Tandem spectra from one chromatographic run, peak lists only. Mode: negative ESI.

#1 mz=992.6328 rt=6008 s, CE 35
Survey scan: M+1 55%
339.254/5
452.398/6
664.524/17
665.519/6
762.515/4
956.605/14
957.634/8
974.609/100
975.612/58

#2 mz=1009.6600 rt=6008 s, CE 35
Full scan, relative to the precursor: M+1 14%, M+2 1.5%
664.542/4
665.573/15
666.578/20
667.614/10
972.546/10
973.623/12
990.617/87
991.602/100

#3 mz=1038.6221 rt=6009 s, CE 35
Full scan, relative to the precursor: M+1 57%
696.531/15
794.482/4
1002.645/14
1020.521/100

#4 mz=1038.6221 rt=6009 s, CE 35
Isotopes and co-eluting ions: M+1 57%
339.293/5
470.369/5
696.552/20
697.562/8
794.483/6
1002.619/13
1003.675/12
1020.630/100
1021.550/70

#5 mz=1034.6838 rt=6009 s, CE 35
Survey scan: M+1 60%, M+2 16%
692.569/16
794.524/11
812.616/4
998.691/11
1016.585/100

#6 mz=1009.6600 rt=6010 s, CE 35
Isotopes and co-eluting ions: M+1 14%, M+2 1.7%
664.761/5
665.620/11
666.607/13
972.656/11
990.621/100
991.685/30

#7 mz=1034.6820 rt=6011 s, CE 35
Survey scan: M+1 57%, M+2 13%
692.584/15
794.602/8
998.777/11
1016.591/100

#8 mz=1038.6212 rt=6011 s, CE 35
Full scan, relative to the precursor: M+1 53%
339.303/5
470.331/5
696.528/19
697.517/13
794.454/4
812.402/4
1002.636/14
1003.689/15
1020.567/100
1021.601/100

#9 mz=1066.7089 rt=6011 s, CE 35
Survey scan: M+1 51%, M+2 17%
339.232/15
452.365/24
710.531/21
808.496/7
850.638/12
868.595/8
1030.756/8
1048.692/100

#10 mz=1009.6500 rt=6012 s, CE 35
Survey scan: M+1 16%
664.529/4
665.529/11
666.539/15
667.555/7
972.565/11
973.664/7
990.557/100
991.675/52

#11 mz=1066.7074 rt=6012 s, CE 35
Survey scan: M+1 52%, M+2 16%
339.197/13
452.444/21
710.575/20
808.546/6
850.604/11
868.618/8
1030.689/7
1048.623/100

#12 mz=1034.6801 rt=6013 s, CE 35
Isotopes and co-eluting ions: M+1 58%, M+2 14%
339.265/5
452.349/4
692.576/18
693.588/11
794.490/5
998.649/12
999.613/11
1016.675/100
1017.620/82

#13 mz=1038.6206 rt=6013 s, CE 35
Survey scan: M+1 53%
339.288/7
470.353/6
696.504/19
697.505/11
794.467/5
795.491/4
1002.655/15
1003.669/18
1020.628/92
1021.557/100

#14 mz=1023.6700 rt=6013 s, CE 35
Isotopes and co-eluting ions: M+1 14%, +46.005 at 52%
679.666/10
680.618/10
986.658/13
1004.669/100
1005.650/31

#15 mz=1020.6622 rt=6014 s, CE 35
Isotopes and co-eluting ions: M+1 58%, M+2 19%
467.444/4
678.581/7
679.527/19
680.601/11
985.621/13
986.630/12
1003.623/100
1004.642/81

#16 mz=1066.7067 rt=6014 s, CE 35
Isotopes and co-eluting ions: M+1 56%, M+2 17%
339.339/15
452.373/24
494.350/4
710.604/21
808.557/6
850.614/13
868.552/7
1030.694/8
1048.575/100

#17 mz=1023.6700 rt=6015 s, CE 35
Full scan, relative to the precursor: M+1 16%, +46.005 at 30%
679.658/11
680.561/14
681.614/8
986.605/10
987.610/13
1004.651/87
1005.647/100

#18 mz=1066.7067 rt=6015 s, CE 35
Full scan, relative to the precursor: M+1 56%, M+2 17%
321.234/5
339.220/23
452.355/34
453.308/13
512.344/6
710.576/24
711.562/14
808.513/10
850.518/11
851.525/13
868.529/11
1031.642/6
1048.601/94
1049.688/100

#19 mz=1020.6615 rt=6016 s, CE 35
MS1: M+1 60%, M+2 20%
353.318/5
354.275/4
467.492/4
678.588/7
679.587/15
680.608/12
985.635/9
986.710/14
1003.673/70
1004.648/100

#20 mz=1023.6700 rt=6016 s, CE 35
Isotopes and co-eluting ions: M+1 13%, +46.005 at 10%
679.702/9
680.584/12
681.572/4
986.623/13
987.730/6
1004.631/100
1005.611/41

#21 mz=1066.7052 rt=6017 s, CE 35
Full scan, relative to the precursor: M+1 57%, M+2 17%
339.279/26
452.380/34
453.464/9
710.577/22
711.631/14
808.551/6
850.506/14
851.494/12
868.471/9
869.604/7
1030.749/6
1031.692/7
1048.653/100
1049.644/88

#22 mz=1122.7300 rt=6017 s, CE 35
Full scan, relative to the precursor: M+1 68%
339.254/10
452.464/19
512.270/5
710.544/22
865.521/7
866.574/19
882.497/10
883.578/36
884.611/100
906.564/8
1086.675/5
1103.827/7
1104.613/86

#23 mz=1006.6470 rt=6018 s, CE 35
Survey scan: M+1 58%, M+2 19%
664.514/30
970.622/11
988.622/100

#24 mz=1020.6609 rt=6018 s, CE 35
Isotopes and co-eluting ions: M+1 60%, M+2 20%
678.587/9
679.584/17
680.577/9
985.756/12
986.706/9
1003.676/100
1004.630/67

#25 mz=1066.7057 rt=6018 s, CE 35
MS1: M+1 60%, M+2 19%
339.290/19
452.406/30
453.391/7
512.381/4
710.580/23
711.580/9
808.592/7
850.519/16
851.554/6
868.576/8
1030.634/6
1031.661/5
1048.625/100
1049.631/54

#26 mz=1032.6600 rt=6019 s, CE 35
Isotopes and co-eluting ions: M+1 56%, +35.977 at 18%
339.356/5
452.321/5
690.545/19
996.639/15
1014.619/100

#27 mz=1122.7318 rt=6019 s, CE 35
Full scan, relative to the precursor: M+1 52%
339.274/10
452.400/37
710.644/37
864.501/5
865.486/7
866.513/19
882.512/18
883.577/44
884.578/85
906.446/14
924.600/6
1086.665/5
1104.080/27
1104.781/100

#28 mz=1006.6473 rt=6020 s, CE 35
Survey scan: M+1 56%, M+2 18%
452.374/5
664.516/25
970.578/14
988.603/100

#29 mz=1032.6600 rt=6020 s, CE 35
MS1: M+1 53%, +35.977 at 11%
339.293/4
452.412/5
690.521/19
996.558/13
1014.626/100

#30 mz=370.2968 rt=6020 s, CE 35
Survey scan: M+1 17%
282.376/10
308.434/7
326.281/100

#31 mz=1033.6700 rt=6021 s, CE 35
339.288/7
452.455/6
690.550/19
691.599/13
996.573/12
997.619/15
1014.622/95
1015.618/100

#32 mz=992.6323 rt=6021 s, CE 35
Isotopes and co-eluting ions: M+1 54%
665.561/9
957.682/13
958.792/5
975.602/100
976.676/35

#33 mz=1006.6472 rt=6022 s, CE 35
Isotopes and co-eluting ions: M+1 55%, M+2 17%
452.367/5
664.527/21
970.670/12
988.622/100

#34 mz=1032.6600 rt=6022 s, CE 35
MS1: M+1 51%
339.240/5
452.408/5
690.513/17
996.612/13
1014.660/100

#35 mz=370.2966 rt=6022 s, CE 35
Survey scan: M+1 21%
282.392/10
308.300/7
326.289/100

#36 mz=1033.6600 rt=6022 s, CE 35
339.255/6
452.338/5
690.547/17
691.667/13
996.572/9
997.574/12
1014.658/73
1015.667/100

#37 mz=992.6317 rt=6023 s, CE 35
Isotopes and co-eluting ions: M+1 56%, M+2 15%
664.526/4
665.568/11
957.618/13
975.618/100
976.588/28

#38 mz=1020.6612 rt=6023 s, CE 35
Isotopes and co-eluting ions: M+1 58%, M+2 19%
353.337/6
466.391/6
678.534/23
984.604/16
1002.589/100

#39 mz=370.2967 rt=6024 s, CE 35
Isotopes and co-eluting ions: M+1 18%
282.329/11
308.405/9
326.261/100

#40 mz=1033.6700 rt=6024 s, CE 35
339.307/5
452.395/6
690.574/20
691.654/12
996.669/11
997.698/11
1014.655/100
1015.710/85

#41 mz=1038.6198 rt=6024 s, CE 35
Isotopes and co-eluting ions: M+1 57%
679.613/4
696.586/4
697.561/8
1003.639/15
1004.713/7
1021.649/100
1022.586/40

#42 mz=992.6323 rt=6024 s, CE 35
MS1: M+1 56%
664.605/5
665.609/12
957.609/12
958.621/5
975.592/100
976.613/29

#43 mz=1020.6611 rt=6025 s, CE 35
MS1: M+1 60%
353.366/5
466.379/5
678.557/19
808.612/4
984.650/14
1002.592/100

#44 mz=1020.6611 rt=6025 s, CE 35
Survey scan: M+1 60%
353.278/7
466.346/6
678.564/24
679.563/15
984.623/13
985.705/12
1002.639/100
1003.637/80

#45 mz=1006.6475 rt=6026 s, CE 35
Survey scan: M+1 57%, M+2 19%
339.313/4
664.590/19
665.556/10
970.651/12
971.660/8
988.635/100
989.624/61

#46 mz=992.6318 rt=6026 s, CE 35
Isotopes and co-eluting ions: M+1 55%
339.368/4
664.586/16
956.607/13
974.655/100

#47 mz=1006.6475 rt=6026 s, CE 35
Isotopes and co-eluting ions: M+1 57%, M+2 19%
664.603/7
665.613/14
666.565/5
971.677/11
972.784/6
989.680/100
990.586/40

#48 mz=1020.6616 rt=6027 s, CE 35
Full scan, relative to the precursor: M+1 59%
353.360/5
466.362/4
678.526/19
984.688/14
1002.609/100

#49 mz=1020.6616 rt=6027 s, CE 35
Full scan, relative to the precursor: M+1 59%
353.299/7
466.451/7
678.573/22
679.559/15
984.620/13
985.632/12
1002.678/100
1003.626/88

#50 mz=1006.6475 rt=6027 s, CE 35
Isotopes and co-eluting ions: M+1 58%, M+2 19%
339.303/6
664.491/20
665.538/13
970.636/12
971.610/14
988.605/100
989.613/85

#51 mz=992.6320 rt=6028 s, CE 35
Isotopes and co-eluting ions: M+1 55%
339.305/4
452.439/4
650.590/4
664.516/14
956.610/12
974.597/100

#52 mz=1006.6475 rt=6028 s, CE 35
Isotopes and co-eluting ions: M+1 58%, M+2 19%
664.564/6
665.562/13
666.595/5
971.675/11
972.632/5
989.617/100
990.620/42

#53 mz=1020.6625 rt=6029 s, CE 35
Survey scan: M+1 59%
353.289/7
466.373/5
678.543/21
679.559/12
984.624/12
985.727/9
1002.646/100
1003.628/62

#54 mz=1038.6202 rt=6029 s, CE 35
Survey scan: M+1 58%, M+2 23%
696.588/9
1002.609/16
1020.545/100

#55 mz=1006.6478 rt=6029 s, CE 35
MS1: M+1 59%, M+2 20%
339.368/4
452.463/5
664.562/18
665.556/11
678.552/5
970.610/12
971.642/12
988.604/100
989.606/84

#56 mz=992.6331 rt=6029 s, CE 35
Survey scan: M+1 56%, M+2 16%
650.581/6
664.531/12
956.649/14
974.580/100

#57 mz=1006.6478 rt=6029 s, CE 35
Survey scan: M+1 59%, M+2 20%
339.306/4
664.531/5
665.512/13
666.590/10
679.566/4
971.576/9
972.631/13
989.629/94
990.594/100

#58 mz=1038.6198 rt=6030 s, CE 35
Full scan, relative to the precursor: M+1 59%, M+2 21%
678.625/5
696.422/10
1002.674/14
1020.505/100

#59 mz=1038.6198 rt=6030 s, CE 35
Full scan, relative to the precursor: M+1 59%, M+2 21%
697.575/7
1003.587/13
1004.629/8
1021.591/100
1022.568/55

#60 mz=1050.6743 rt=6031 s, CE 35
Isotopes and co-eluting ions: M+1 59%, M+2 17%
708.614/16
962.705/5
1014.594/16
1032.591/100

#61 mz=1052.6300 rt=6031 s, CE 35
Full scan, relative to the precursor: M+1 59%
339.303/4
692.543/15
709.708/4
1015.876/7
1016.634/13
1033.887/45
1034.675/100

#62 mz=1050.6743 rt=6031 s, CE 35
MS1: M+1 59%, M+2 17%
339.364/5
468.332/4
691.501/5
708.586/15
709.672/14
1014.671/12
1015.624/21
1032.568/81
1033.623/100

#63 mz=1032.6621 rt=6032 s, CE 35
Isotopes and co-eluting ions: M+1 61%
339.343/6
690.583/6
691.575/12
692.598/13
997.603/11
998.657/12
1015.652/96
1016.651/100

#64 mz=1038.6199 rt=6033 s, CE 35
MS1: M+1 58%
339.320/5
678.537/5
692.554/8
696.561/11
794.454/4
972.630/6
990.746/7
1002.599/16
1020.033/31
1020.659/100

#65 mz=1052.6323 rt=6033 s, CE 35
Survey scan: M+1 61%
692.583/15
1016.581/16
1033.767/21
1034.591/100

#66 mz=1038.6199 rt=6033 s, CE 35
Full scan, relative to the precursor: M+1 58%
339.290/5
692.635/7
693.705/7
696.527/7
697.500/6
972.794/5
973.684/6
990.769/6
991.666/6
1002.603/10
1003.685/15
1020.632/91
1021.574/100

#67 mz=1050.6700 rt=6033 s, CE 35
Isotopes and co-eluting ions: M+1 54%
691.516/4
708.536/13
1014.681/18
1031.981/13
1032.646/100

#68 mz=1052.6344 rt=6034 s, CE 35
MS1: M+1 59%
692.636/13
1016.673/12
1033.811/16
1034.687/100

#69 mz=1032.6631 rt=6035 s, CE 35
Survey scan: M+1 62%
339.365/5
690.539/7
691.571/14
692.585/11
997.630/14
998.721/8
1015.638/100
1016.612/81

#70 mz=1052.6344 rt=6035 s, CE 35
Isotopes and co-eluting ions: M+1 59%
339.236/4
692.584/17
693.601/12
1016.595/11
1017.677/14
1034.651/91
1035.598/100

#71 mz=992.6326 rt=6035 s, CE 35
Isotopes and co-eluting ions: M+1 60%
650.511/9
651.516/5
664.559/15
665.578/6
956.635/11
957.635/6
974.591/100
975.620/51

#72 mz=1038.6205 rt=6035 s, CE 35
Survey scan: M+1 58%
339.328/4
692.576/11
693.693/7
696.551/4
972.667/9
973.637/8
990.629/9
991.754/7
1002.566/12
1003.628/9
1020.621/100
1021.568/79

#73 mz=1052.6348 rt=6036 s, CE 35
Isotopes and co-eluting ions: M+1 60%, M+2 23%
452.392/5
692.613/15
693.714/10
1016.601/11
1017.611/10
1034.655/100
1035.600/88

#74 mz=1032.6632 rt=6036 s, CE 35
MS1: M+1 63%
339.331/4
452.340/4
690.599/5
691.595/11
692.581/12
997.656/8
998.710/10
1015.630/72
1016.618/100

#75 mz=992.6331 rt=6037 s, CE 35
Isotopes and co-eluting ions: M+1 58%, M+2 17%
339.345/5
452.420/4
650.573/8
651.575/5
664.568/18
665.602/6
956.658/12
957.721/5
974.684/100
975.601/49

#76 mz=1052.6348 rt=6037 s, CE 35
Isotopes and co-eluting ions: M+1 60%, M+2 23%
692.695/7
693.636/11
1017.627/10
1018.648/5
1035.622/100
1036.603/41

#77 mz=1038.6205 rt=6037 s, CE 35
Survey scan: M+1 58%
692.604/8
693.691/7
972.664/6
973.688/9
990.664/7
991.634/9
1002.570/6
1003.656/9
1020.612/57
1021.578/100

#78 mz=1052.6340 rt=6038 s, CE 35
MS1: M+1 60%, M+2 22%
452.352/4
692.596/15
693.616/8
1016.627/11
1017.687/8
1034.583/100
1035.658/69

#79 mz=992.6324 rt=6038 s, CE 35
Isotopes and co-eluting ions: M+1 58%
339.297/5
650.544/7
651.528/5
664.564/17
665.571/7
956.622/11
957.703/7
974.601/100
975.583/50

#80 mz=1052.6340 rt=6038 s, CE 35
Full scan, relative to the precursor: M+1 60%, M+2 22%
692.683/6
693.618/10
1017.584/10
1018.603/6
1035.596/100
1036.572/45

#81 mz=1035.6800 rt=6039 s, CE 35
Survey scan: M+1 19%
691.661/4
692.659/11
693.618/5
998.666/8
999.792/4
1016.679/100
1017.623/51

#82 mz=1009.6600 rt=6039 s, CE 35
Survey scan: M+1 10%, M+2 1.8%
666.593/5
679.546/5
680.599/8
972.602/10
973.716/6
990.620/100
991.609/42

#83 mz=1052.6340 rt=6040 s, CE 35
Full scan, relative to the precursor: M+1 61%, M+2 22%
692.577/7
693.659/13
1017.589/10
1018.643/11
1035.634/100
1036.628/83

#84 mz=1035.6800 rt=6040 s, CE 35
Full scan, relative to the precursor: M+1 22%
691.612/5
692.573/12
693.684/5
998.659/11
999.735/6
1016.689/100
1017.630/74

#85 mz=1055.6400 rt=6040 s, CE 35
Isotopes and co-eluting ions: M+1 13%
692.660/5
693.600/8
694.660/7
1018.588/10
1019.642/9
1036.595/100
1037.622/62

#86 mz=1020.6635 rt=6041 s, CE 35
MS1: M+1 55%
678.586/7
679.570/14
680.592/9
694.580/4
985.623/12
986.649/12
1003.618/85
1004.632/100

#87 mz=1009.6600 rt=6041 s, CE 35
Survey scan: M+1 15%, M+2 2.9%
666.555/9
667.555/4
679.612/4
680.624/5
972.676/9
973.730/13
990.533/69
991.617/100

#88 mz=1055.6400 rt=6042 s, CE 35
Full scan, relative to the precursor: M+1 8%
693.654/6
694.649/6
1018.637/10
1036.594/100
1037.594/34

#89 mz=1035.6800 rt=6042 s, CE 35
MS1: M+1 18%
691.591/5
692.613/11
693.578/4
998.714/9
999.724/6
1016.625/100
1017.626/52

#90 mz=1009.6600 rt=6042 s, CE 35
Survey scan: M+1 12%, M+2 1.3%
665.548/6
666.572/8
680.609/4
972.612/13
973.607/7
990.604/100
991.697/41

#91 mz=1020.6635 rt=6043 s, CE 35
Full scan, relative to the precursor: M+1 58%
678.573/6
679.556/16
680.552/7
985.581/13
986.718/8
1003.679/100
1004.724/83

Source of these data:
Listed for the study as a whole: food metagenome, blank sample
Acquired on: LTQ-FT (Thermo Fisher Scientific)
Sample: food: Natto; organism: food metagenome
Title: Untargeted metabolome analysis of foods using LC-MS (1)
